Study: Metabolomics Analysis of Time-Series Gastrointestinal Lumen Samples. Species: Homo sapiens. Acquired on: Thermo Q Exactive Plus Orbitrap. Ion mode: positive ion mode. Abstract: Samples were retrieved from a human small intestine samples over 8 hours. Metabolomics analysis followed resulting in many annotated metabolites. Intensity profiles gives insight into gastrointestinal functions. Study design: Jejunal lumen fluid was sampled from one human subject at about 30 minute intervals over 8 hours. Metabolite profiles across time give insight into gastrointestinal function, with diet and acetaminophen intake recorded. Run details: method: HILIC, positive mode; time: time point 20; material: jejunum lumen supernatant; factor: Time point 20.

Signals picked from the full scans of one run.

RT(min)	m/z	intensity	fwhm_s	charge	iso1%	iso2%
14.60	118.0655	2.3e6	1	-	-	-
14.60	77.0387	1.8e6	1	-	-	-
14.60	135.1019	6.6e5	1	-	-	-
14.60	75.1000	4.5e5	4	-	-	-
14.62	122.0968	1.5e6	2	-	-	-
14.62	72.0810	3.1e5	5	-	-	-
14.63	60.0448	9.0e5	5	-	-	-
14.64	214.1506	4.2e5	2	-	-	-
14.66	118.0656	2.4e6	2	-	-	-
14.66	135.1020	7.1e5	7	-	-	-
14.66	214.0319	6.1e5	6	-	-	-
14.66	75.1000	4.4e5	2	-	-	-
14.66	114.0917	3.9e5	2	-	-	-
14.67	60.0448	7.5e5	2	-	-	-
14.67	83.0606	6.9e5	5	-	-	-
14.71	122.0968	1.6e6	2	-	-	-
14.71	101.0795	5.1e5	2	-	-	-
14.71	114.0917	3.9e5	3	-	-	-
14.72	214.1454	4.7e5	2	-	-	-
14.73	111.0920	4.2e5	6	1	8	-
14.73	77.0387	1.7e6	7	-	-	-
14.73	214.1491	5.6e5	2	-	-	-
14.74	75.1001	3.8e5	5	-	-	-
14.75	101.0793	5.7e5	1	-	-	-
14.76	214.0345	5.1e5	1	-	-	-
14.76	113.1076	2.8e5	5	-	-	-
14.76	135.1020	6.9e5	6	-	-	-
14.77	102.1280	5.1e5	5	-	-	-
14.77	214.1455	5.0e5	3	-	-	-
14.77	214.0315	5.4e5	3	-	-	-
14.78	60.0448	7.8e5	4	-	-	-
14.78	122.0968	1.6e6	4	-	-	-
14.78	72.0810	2.5e5	5	-	-	-
14.80	151.0970	3.5e5	29	-	-	-
14.81	214.0351	4.9e5	2	-	-	-
14.81	83.0606	6.1e5	3	-	-	-
14.83	163.1333	1.0e6	34	-	-	-
14.83	60.0448	7.5e5	1	-	-	-
14.83	196.1743	2.7e5	2	-	-	-
14.83	113.1076	2.4e5	1	-	-	-
14.83	77.0387	1.7e6	1	-	-	-
14.83	101.0794	5.2e5	3	-	-	-
14.84	60.0448	8.1e5	3	-	-	-
14.85	122.0969	1.4e6	1	-	-	-
14.85	214.1483	6.5e5	4	-	-	-
14.85	124.0873	2.3e5	25	-	-	-
14.86	122.0968	1.6e6	2	-	-	-
14.86	135.1020	6.7e5	3	-	-	-
14.86	111.0920	4.6e5	10	-	-	-
14.86	72.0810	2.3e5	3	-	-	-
14.86	102.1280	5.0e5	4	-	-	-
14.86	214.1447	4.0e5	3	-	-	-
14.86	75.1000	3.7e5	2	-	-	-
14.88	77.0387	1.7e6	4	1	8	-
14.88	163.1333	9.5e5	6	-	-	-
14.88	135.1019	6.2e5	1	-	-	-
14.89	83.0606	6.3e5	5	1	4	-
14.90	101.0793	6.2e5	3	-	-	-
14.90	124.0873	2.1e5	5	-	-	-
14.90	122.0968	1.7e6	2	-	-	-
14.92	83.0606	6.4e5	4	-	-	-
14.92	102.1280	5.1e5	6	-	-	-
14.92	61.0400	2.8e5	2	-	-	-
14.94	114.0917	4.3e5	14	-	-	-
14.95	77.0387	1.8e6	2	1	7	-
14.95	142.0042	1.7e5	4	-	-	-
14.96	60.0448	7.5e5	1	-	-	-
